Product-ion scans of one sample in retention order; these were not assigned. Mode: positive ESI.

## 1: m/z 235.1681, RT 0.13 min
217.0763 = 1000, 179.1431 = 564, 193.1015 = 341, 161.0989 = 328, 153.0020 = 307, 215.9801 = 284, 173.0384 = 250, 113.1072 = 244, 158.1598 = 242, 207.2340 = 215, 218.1204 = 210, 172.1399 = 210, 191.0568 = 208, 176.9953 = 191, 151.0464 = 180, 140.9609 = 175, 175.0311 = 164, 109.1347 = 162, 116.9264 = 162, 56.9378 = 155, 180.0691 = 148, 206.1072 = 147, 191.7887 = 138, 189.1031 = 133, 124.9792 = 132, 228.9476 = 131, 210.9117 = 115, 208.7852 = 113, 174.0208 = 112, 170.8607 = 112, 166.8882 = 100, 58.9335 = 97, 98.9063 = 96, 176.2035 = 92, 177.9424 = 86, 188.0541 = 83

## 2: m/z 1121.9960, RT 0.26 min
1121.9965 = 1000, 989.9733 = 157, 990.9845 = 66, 877.9570 = 52, 889.9850 = 46, 880.1078 = 39, 607.2940 = 34, 146.9743 = 33, 741.0626 = 32, 220.7671 = 32, 349.1439 = 30, 141.9579 = 29, 189.1310 = 29, 156.8160 = 29, 430.0562 = 29, 376.8277 = 28, 582.1792 = 28

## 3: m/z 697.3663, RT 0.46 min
680.5013 = 1000, 655.4284 = 437, 339.9648 = 402, 599.5765 = 350, 512.7604 = 325, 239.2441 = 307, 678.6353 = 245, 666.6263 = 240, 650.6588 = 233, 676.9977 = 229, 681.5333 = 219, 511.8636 = 212, 623.4506 = 183, 617.4535 = 178, 379.2918 = 175, 675.3678 = 171, 399.3452 = 160, 679.4412 = 152, 616.4461 = 152, 498.5426 = 137, 376.1743 = 129, 687.5261 = 127, 411.8801 = 126, 564.1855 = 124, 608.5287 = 123, 636.1336 = 118, 613.1374 = 107, 653.0765 = 102, 201.1449 = 99, 427.7268 = 97, 343.2048 = 93, 688.3953 = 92, 609.6177 = 82, 539.5335 = 76, 497.4723 = 71, 305.3625 = 51

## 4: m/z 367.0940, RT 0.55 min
309.0459 = 1000, 349.3389 = 445, 339.9359 = 247, 367.0969 = 178, 331.3826 = 156, 307.1419 = 141, 285.1508 = 79, 289.1561 = 78, 210.1149 = 70, 292.9885 = 54, 233.1339 = 51, 321.0077 = 50, 150.1704 = 45, 283.2049 = 42, 212.2499 = 41, 320.3836 = 41, 189.1360 = 40, 153.1440 = 40, 271.2909 = 35, 112.0835 = 34, 254.1225 = 29, 296.2922 = 28, 123.1033 = 28, 323.1479 = 25, 227.0273 = 24

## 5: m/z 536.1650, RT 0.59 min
281.0515 = 1000, 299.0616 = 865, 149.0450 = 658, 415.0374 = 484, 147.0652 = 150, 344.9780 = 138, 359.0270 = 127, 341.0180 = 122, 221.0847 = 116, 326.9655 = 96, 223.0632 = 85, 128.9530 = 65, 159.9883 = 63, 321.1612 = 58, 393.0663 = 58, 162.8400 = 56, 209.8022 = 56, 189.8365 = 55, 239.0855 = 52, 215.2688 = 51, 172.9758 = 48

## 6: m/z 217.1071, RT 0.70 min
173.0880 = 1000, 175.9078 = 932, 199.0617 = 918, 154.9702 = 582, 199.9634 = 294, 158.0406 = 254, 125.0388 = 253, 157.1248 = 222, 111.0124 = 119, 129.0456 = 96, 83.0304 = 90, 173.9645 = 71, 161.1261 = 69, 107.0522 = 62, 194.0122 = 51

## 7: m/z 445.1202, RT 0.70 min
429.1447 = 1000, 341.1578 = 114, 427.1183 = 108, 428.1642 = 64, 359.1985 = 48, 402.2141 = 44, 400.9213 = 42, 385.7691 = 41, 292.2894 = 40, 364.3882 = 34, 409.8791 = 29, 149.9174 = 28, 418.9742 = 27, 343.0703 = 27, 328.9359 = 22, 347.1758 = 21

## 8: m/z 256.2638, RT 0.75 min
238.2162 = 1000, 239.1898 = 600, 214.9494 = 310, 221.2206 = 258, 196.1220 = 243, 228.0889 = 240, 214.0302 = 200, 212.0693 = 143, 197.0530 = 135, 212.8673 = 111, 151.0983 = 107, 210.2132 = 99, 138.1167 = 99, 220.1275 = 98, 175.1106 = 92, 140.9429 = 72, 192.0543 = 70, 124.0519 = 68, 150.0532 = 47, 211.0553 = 45

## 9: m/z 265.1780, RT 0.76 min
206.1404 = 1000, 246.8796 = 732, 207.1245 = 715, 265.1768 = 551, 247.2414 = 408, 128.9538 = 296, 222.9780 = 233, 109.1007 = 196, 121.1028 = 143, 135.1155 = 129, 98.0296 = 124, 215.8853 = 113, 159.1447 = 110

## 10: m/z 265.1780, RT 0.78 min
206.0339 = 1000, 247.2443 = 348, 207.1630 = 133, 137.0763 = 68, 81.1101 = 64, 97.0839 = 52, 191.1363 = 51, 177.0500 = 50, 111.1057 = 48, 248.1266 = 40, 95.0830 = 40, 166.9051 = 38, 109.1048 = 30, 123.0248 = 29, 165.1664 = 25, 121.0260 = 23, 134.9867 = 22, 249.1713 = 22, 201.0758 = 21, 128.9209 = 20

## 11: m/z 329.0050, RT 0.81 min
252.9693 = 1000, 250.9083 = 509, 175.0080 = 109, 311.1504 = 92, 99.0871 = 68, 176.9381 = 68, 209.0605 = 65, 186.9304 = 65, 269.1660 = 57, 293.1493 = 48, 147.1450 = 47, 230.9625 = 42, 216.9600 = 41, 169.1110 = 39, 212.9554 = 37, 237.0918 = 36

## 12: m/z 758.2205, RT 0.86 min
503.2313 = 1000, 281.1206 = 982, 429.2328 = 490, 741.0580 = 478, 415.1453 = 375, 700.9899 = 299, 687.9511 = 244, 267.0551 = 224, 308.3362 = 206, 299.1567 = 206, 603.7004 = 161, 584.6513 = 159, 221.1503 = 155, 714.4918 = 153, 301.0346 = 126, 533.5456 = 123, 660.1447 = 115, 671.5244 = 108, 673.1741 = 99, 489.3684 = 77, 351.1149 = 77, 342.9863 = 75, 538.0419 = 74, 740.1381 = 73, 355.2011 = 68, 614.8393 = 63, 695.8386 = 63, 699.4567 = 62, 367.3873 = 56, 697.1663 = 53, 371.3286 = 50, 502.3696 = 50, 577.4440 = 41, 738.6642 = 40, 341.1148 = 30

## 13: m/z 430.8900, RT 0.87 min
320.9926 = 1000, 413.1927 = 504, 318.9223 = 458, 342.1322 = 402, 343.0987 = 319, 341.0752 = 224, 387.0320 = 198, 389.3990 = 117, 372.1541 = 110, 311.3152 = 90, 390.0389 = 89, 329.0573 = 88, 348.9790 = 86, 366.3336 = 84, 372.9874 = 70, 313.0344 = 51, 226.1856 = 46, 273.3133 = 46, 134.8188 = 43, 262.1047 = 43, 240.1002 = 39, 254.2432 = 39, 353.3124 = 38, 327.8143 = 37, 209.0244 = 36, 403.2805 = 35, 267.3178 = 35, 295.2948 = 34, 345.8722 = 34, 204.0253 = 30, 413.8499 = 28, 363.0355 = 24, 299.0977 = 22

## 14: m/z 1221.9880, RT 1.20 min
1161.6835 = 1000, 1178.5072 = 395

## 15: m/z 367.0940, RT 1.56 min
309.1084 = 1000, 349.3042 = 380, 340.0661 = 312, 249.2401 = 188, 350.3344 = 139, 241.1409 = 107, 331.3944 = 103, 322.8192 = 89, 332.0074 = 84, 236.1791 = 68, 165.1720 = 49, 125.0910 = 46, 193.1477 = 42, 307.0670 = 39, 308.0300 = 36, 239.2560 = 34, 175.0756 = 32, 109.1268 = 32, 111.0924 = 30, 191.1775 = 28, 289.3162 = 28, 209.8792 = 24, 213.1754 = 21, 208.0633 = 20

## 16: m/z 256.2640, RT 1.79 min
238.2187 = 1000, 196.2124 = 438, 239.2361 = 401, 197.0242 = 346, 220.1711 = 288, 215.1444 = 164, 167.0261 = 155, 215.9565 = 153, 211.1824 = 141, 213.1595 = 140, 137.0911 = 138, 210.2444 = 114, 163.1627 = 86, 86.0168 = 70, 156.0880 = 66, 233.0240 = 59, 221.1394 = 56, 87.9854 = 50

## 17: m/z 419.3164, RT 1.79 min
275.1195 = 1000, 293.2368 = 917, 401.0063 = 861, 127.1234 = 832, 402.1907 = 666, 149.0042 = 464, 392.7889 = 261, 395.2094 = 226, 377.1560 = 185, 362.8730 = 164, 361.3291 = 137, 289.1475 = 126, 319.0666 = 123, 332.0772 = 119, 350.9150 = 113, 71.0262 = 112, 360.1772 = 107, 402.8228 = 103, 359.0035 = 98, 221.0851 = 92, 291.0367 = 90, 116.9051 = 80, 379.7765 = 76, 211.1061 = 74, 382.8292 = 69, 233.1136 = 65, 245.1422 = 64, 375.3236 = 53, 355.9219 = 49, 165.0711 = 47, 332.8907 = 47, 263.0693 = 40, 163.1938 = 37, 297.0668 = 35, 265.2395 = 30

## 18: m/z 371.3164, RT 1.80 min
259.0989 = 1000, 129.0399 = 447, 241.2117 = 339, 146.9759 = 334, 268.1860 = 194, 355.1529 = 116, 312.2733 = 97, 311.1455 = 92, 111.0084 = 90, 328.9825 = 81, 313.2393 = 63, 354.2995 = 59, 142.8462 = 43, 125.0702 = 42, 177.0352 = 41, 328.1749 = 41, 345.9230 = 38, 122.9281 = 35, 288.8426 = 33, 227.1638 = 32, 221.1706 = 31, 207.0275 = 28, 335.3682 = 27, 88.9502 = 24, 195.0052 = 22, 100.9654 = 22

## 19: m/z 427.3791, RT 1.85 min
269.1408 = 1000, 287.2233 = 241, 315.3167 = 222, 185.0839 = 166, 129.0610 = 118, 111.0583 = 89, 409.0115 = 58, 203.2205 = 47, 297.2094 = 46, 367.1841 = 42, 328.9592 = 36, 391.3279 = 35, 344.8110 = 34, 141.0976 = 26, 382.9961 = 25, 383.9430 = 24, 99.1078 = 23

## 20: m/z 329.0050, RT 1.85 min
253.0635 = 1000, 251.0290 = 410, 311.2374 = 358, 312.3375 = 107, 174.9585 = 107, 98.9249 = 93, 269.2388 = 90, 209.1619 = 87, 187.2133 = 73, 293.3169 = 66, 265.2693 = 62, 176.9091 = 59, 232.1936 = 57, 309.8304 = 54, 164.0244 = 48, 138.1306 = 44, 284.9600 = 41, 299.9878 = 39, 244.2046 = 35, 130.1513 = 33, 271.2444 = 31, 275.1936 = 24, 249.1779 = 22, 242.7578 = 22

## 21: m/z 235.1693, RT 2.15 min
217.1905 = 1000, 193.9945 = 164, 128.9350 = 147, 162.9725 = 139, 147.0409 = 133, 193.0457 = 125, 109.1366 = 119, 99.0828 = 109, 218.1731 = 101, 207.1461 = 85, 177.1724 = 69, 95.0544 = 61, 165.9225 = 49

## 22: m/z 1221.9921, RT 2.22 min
1204.5675 = 1000, 1108.8497 = 784, 1159.1067 = 599, 1142.4456 = 407

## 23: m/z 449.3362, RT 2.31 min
433.3840 = 1000, 431.9233 = 389, 388.9257 = 374, 375.1241 = 335, 431.2880 = 301, 175.0591 = 268, 405.0247 = 265, 365.1152 = 246, 423.0001 = 214, 392.4357 = 192, 221.1337 = 188, 331.0538 = 188, 85.1058 = 183, 289.3629 = 178, 128.9758 = 149, 141.1804 = 148, 367.1941 = 146, 122.9106 = 140, 84.0042 = 134, 291.0216 = 119, 386.3480 = 106, 406.2648 = 97, 329.1376 = 95, 408.9520 = 88, 263.1464 = 66, 168.0183 = 59, 414.3040 = 58, 351.3754 = 53

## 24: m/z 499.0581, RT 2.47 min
480.7440 = 1000, 481.3501 = 403, 472.9066 = 315, 438.8942 = 247, 487.7885 = 230, 249.1368 = 213, 379.2751 = 210, 482.2683 = 207, 417.0218 = 146, 413.9416 = 141, 437.3029 = 132, 476.8672 = 123, 197.1727 = 113, 450.9539 = 104, 366.1269 = 103, 455.1792 = 88, 461.4852 = 88, 137.1060 = 86, 407.1765 = 84, 486.3167 = 81, 469.1297 = 79, 335.1859 = 75, 462.9012 = 66, 392.9388 = 63, 346.9497 = 54, 349.2678 = 50, 354.1837 = 47

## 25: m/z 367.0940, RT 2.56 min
309.1057 = 1000, 349.1449 = 383, 340.1378 = 251, 213.1348 = 110, 329.0354 = 85, 269.0134 = 78, 308.0638 = 67, 265.2859 = 66, 323.1506 = 61, 335.7012 = 60, 350.1610 = 58, 249.1900 = 58, 331.3177 = 57, 273.2314 = 47, 255.2003 = 43, 253.1673 = 32, 279.0677 = 32, 195.1290 = 30, 251.2829 = 30, 139.0830 = 29, 307.3129 = 28, 263.9338 = 28, 263.2456 = 27, 326.9176 = 22, 163.1636 = 21

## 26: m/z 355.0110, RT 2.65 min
260.9811 = 1000, 337.2650 = 235, 346.1392 = 128, 261.9959 = 99, 311.3501 = 74, 309.3576 = 73, 104.0364 = 69, 255.2860 = 66, 103.0489 = 62, 176.1333 = 62, 295.1264 = 59, 323.1581 = 55, 299.0531 = 55, 162.1048 = 53, 313.3008 = 51, 346.7430 = 50, 336.3579 = 47, 161.1632 = 45, 275.2741 = 40, 267.3118 = 32, 235.1057 = 32, 183.2300 = 26, 328.1121 = 22, 171.9367 = 21, 266.0955 = 20, 320.2114 = 20

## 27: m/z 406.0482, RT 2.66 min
304.1013 = 1000, 388.2675 = 188, 397.1808 = 129, 387.3442 = 63, 397.8107 = 57, 347.2852 = 34, 361.2177 = 34, 262.8444 = 29, 277.0012 = 28, 346.4295 = 27, 333.2362 = 24, 257.1884 = 22, 328.1579 = 20

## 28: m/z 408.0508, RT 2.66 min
399.2702 = 1000, 391.1752 = 400, 390.2125 = 317, 389.4196 = 260, 305.1907 = 258, 349.2389 = 135, 400.1326 = 133, 328.2333 = 120, 351.3175 = 109, 304.2196 = 99, 360.1699 = 95, 311.1028 = 90, 278.8655 = 90, 373.1067 = 89, 289.0341 = 68, 347.3100 = 59, 323.0313 = 57, 363.3076 = 55, 316.7324 = 51, 296.8105 = 48, 365.1920 = 44, 113.0473 = 39, 346.3586 = 33, 99.9581 = 33, 254.1677 = 32, 169.1274 = 30, 291.9397 = 30, 214.0184 = 29, 306.7863 = 29, 196.9491 = 29, 258.1945 = 28, 283.0014 = 26, 265.2325 = 26, 348.3078 = 25, 306.1149 = 25, 137.9142 = 24

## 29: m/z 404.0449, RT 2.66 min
386.3304 = 1000, 387.4057 = 935, 385.3140 = 482, 306.9384 = 413, 306.0332 = 363, 397.6737 = 342, 396.2997 = 255, 378.9404 = 245, 369.1094 = 218, 331.1379 = 202, 330.3849 = 201, 351.2190 = 181, 315.2004 = 164, 356.1331 = 160, 313.1251 = 131, 372.3084 = 118, 325.0128 = 113, 362.3434 = 107, 343.2263 = 96, 153.1419 = 90, 346.0590 = 89, 141.0170 = 88, 293.1307 = 88, 326.2426 = 76, 270.1699 = 75, 279.1344 = 73, 344.0789 = 72, 179.1200 = 68, 210.9327 = 66, 257.1899 = 66, 126.0770 = 61, 278.1357 = 59, 229.9916 = 58, 210.0581 = 56, 332.2713 = 55, 244.2048 = 51

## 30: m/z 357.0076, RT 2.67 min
340.3269 = 1000, 262.1571 = 901, 339.2875 = 819, 313.1986 = 751, 263.1152 = 557, 253.1859 = 553, 197.9576 = 520, 265.3324 = 470, 338.3201 = 419, 181.0516 = 393, 203.0375 = 326, 322.8827 = 303, 261.0249 = 285, 209.0850 = 274, 239.1506 = 254, 245.0846 = 214, 115.1253 = 200, 286.3083 = 183, 318.8442 = 177, 312.3499 = 148, 213.0745 = 136, 132.9853 = 128, 142.9087 = 125, 251.2825 = 124, 269.2045 = 119, 225.0722 = 113, 190.0208 = 109, 266.0229 = 107, 136.9266 = 106, 264.1425 = 106, 275.2448 = 104, 279.1559 = 100, 274.2130 = 93, 301.1536 = 91, 112.8946 = 91, 277.2343 = 85

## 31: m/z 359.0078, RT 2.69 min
342.1248 = 1000, 341.2416 = 731, 164.9998 = 198, 316.2076 = 142, 285.1922 = 121, 213.0902 = 112, 268.0848 = 106, 299.3632 = 105, 313.0613 = 85, 279.0040 = 69, 328.1133 = 69, 260.2167 = 62, 152.1999 = 61, 217.0854 = 50, 323.8227 = 47, 269.0356 = 46, 128.0243 = 45, 351.3574 = 43, 181.2082 = 41, 183.8807 = 39, 340.3196 = 39, 107.0719 = 37, 164.0060 = 36, 220.9522 = 35, 275.1840 = 34, 130.0021 = 32, 157.1339 = 32, 182.1617 = 27, 186.0889 = 26, 123.0897 = 25, 237.2627 = 24, 200.0800 = 21

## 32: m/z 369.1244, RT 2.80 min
160.0431 = 1000, 161.0042 = 656, 161.9923 = 289, 336.1751 = 238, 209.0851 = 191, 208.0738 = 161, 337.1448 = 84, 233.0609 = 53, 114.0006 = 51, 232.0268 = 41, 335.2371 = 22, 115.0037 = 22

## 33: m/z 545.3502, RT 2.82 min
527.3770 = 1000, 528.2640 = 495, 489.4360 = 246, 334.2064 = 169, 537.0544 = 164, 395.2449 = 129, 501.2659 = 127, 432.3254 = 122, 467.3878 = 117, 488.2825 = 103, 487.3151 = 88, 499.3357 = 88, 461.0909 = 81, 471.4998 = 78, 455.2625 = 76, 481.8991 = 68, 249.2205 = 64, 465.3327 = 63, 434.3671 = 62, 166.0249 = 58, 330.2097 = 54, 444.3989 = 45, 427.1159 = 43, 382.0755 = 42, 430.1628 = 41, 428.3192 = 41, 485.0839 = 40, 443.2970 = 38, 307.9311 = 33, 422.4386 = 27, 446.9037 = 24, 412.3166 = 23

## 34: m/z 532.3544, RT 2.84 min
375.1727 = 1000, 431.2349 = 874, 487.2978 = 316, 532.3560 = 57, 319.1098 = 40

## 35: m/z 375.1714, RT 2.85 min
319.1099 = 1000, 375.1730 = 568, 263.0474 = 469

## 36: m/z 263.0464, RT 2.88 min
245.1544 = 1000, 217.1620 = 216, 235.1483 = 189, 244.2183 = 150, 246.0818 = 148, 161.1046 = 142, 203.1278 = 138, 204.9895 = 129, 187.2122 = 92, 216.1665 = 85, 227.0944 = 75, 221.0923 = 74, 220.1615 = 71, 109.0658 = 62, 191.1796 = 61, 164.1026 = 59, 189.2306 = 57, 127.0488 = 56, 149.1852 = 56, 193.0730 = 56, 199.0506 = 54, 95.1169 = 53, 185.1004 = 52, 207.1736 = 51, 163.1405 = 50, 135.9089 = 46, 127.9767 = 42, 111.0867 = 38, 135.1630 = 37, 201.1729 = 36, 130.9959 = 33, 194.0714 = 33, 145.1594 = 33, 184.1067 = 32, 186.1771 = 31, 177.1662 = 30

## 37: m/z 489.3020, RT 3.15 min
433.2652 = 1000, 432.3009 = 294, 377.1925 = 189, 376.2013 = 118, 480.7864 = 106, 471.4193 = 41, 472.3539 = 39, 431.3929 = 33, 375.1862 = 24, 444.4012 = 21

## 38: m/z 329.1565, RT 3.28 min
255.0995 = 1000, 197.0565 = 290, 195.0680 = 279, 136.9559 = 261, 181.0087 = 192, 183.0046 = 153, 122.9620 = 147, 247.0754 = 91, 237.1035 = 49, 253.1318 = 39, 239.1003 = 35, 269.1892 = 33, 151.9232 = 30, 250.9622 = 27, 137.9457 = 25, 165.0158 = 24, 138.9599 = 23, 311.1679 = 23, 254.2025 = 23, 94.9713 = 20

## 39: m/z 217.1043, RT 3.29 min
199.1290 = 1000, 172.9454 = 599, 155.0069 = 465, 200.1272 = 441, 170.0682 = 439, 157.0933 = 319, 171.1207 = 221, 198.0396 = 188, 129.0841 = 179, 181.1428 = 161, 186.0789 = 126, 188.1464 = 122, 83.0730 = 92, 135.0632 = 85, 86.9675 = 66, 143.9794 = 54, 175.1621 = 43, 154.1635 = 39

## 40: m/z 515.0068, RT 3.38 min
497.3842 = 1000, 457.1431 = 610, 433.1980 = 485, 496.4214 = 442, 492.5718 = 353, 430.9289 = 350, 479.4351 = 272, 498.3094 = 238, 430.0821 = 207, 321.6567 = 206, 387.4727 = 206, 470.2679 = 197, 484.8325 = 196, 471.1161 = 188, 451.2888 = 177, 351.1551 = 174, 381.0410 = 169, 237.1045 = 159, 480.4291 = 153, 272.2963 = 149, 455.3980 = 143, 361.1828 = 141, 221.1423 = 136, 376.9437 = 133, 441.4105 = 131, 168.0292 = 123, 295.2091 = 120, 442.3720 = 112, 427.3847 = 111, 439.4349 = 105, 367.3017 = 101, 376.1346 = 101, 338.3155 = 99, 428.3826 = 98, 495.3011 = 97, 500.2326 = 95

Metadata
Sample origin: Homo sapiens
Mass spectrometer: LTQ Orbitrap Velos
Preparation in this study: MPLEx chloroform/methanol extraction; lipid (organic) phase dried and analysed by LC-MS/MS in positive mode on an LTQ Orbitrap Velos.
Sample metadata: time: 24 hours; material: Calu-3 2B4 cells; treatment: MERS-CoV delta35 mutant infection; method: lipidomics, positive mode
Data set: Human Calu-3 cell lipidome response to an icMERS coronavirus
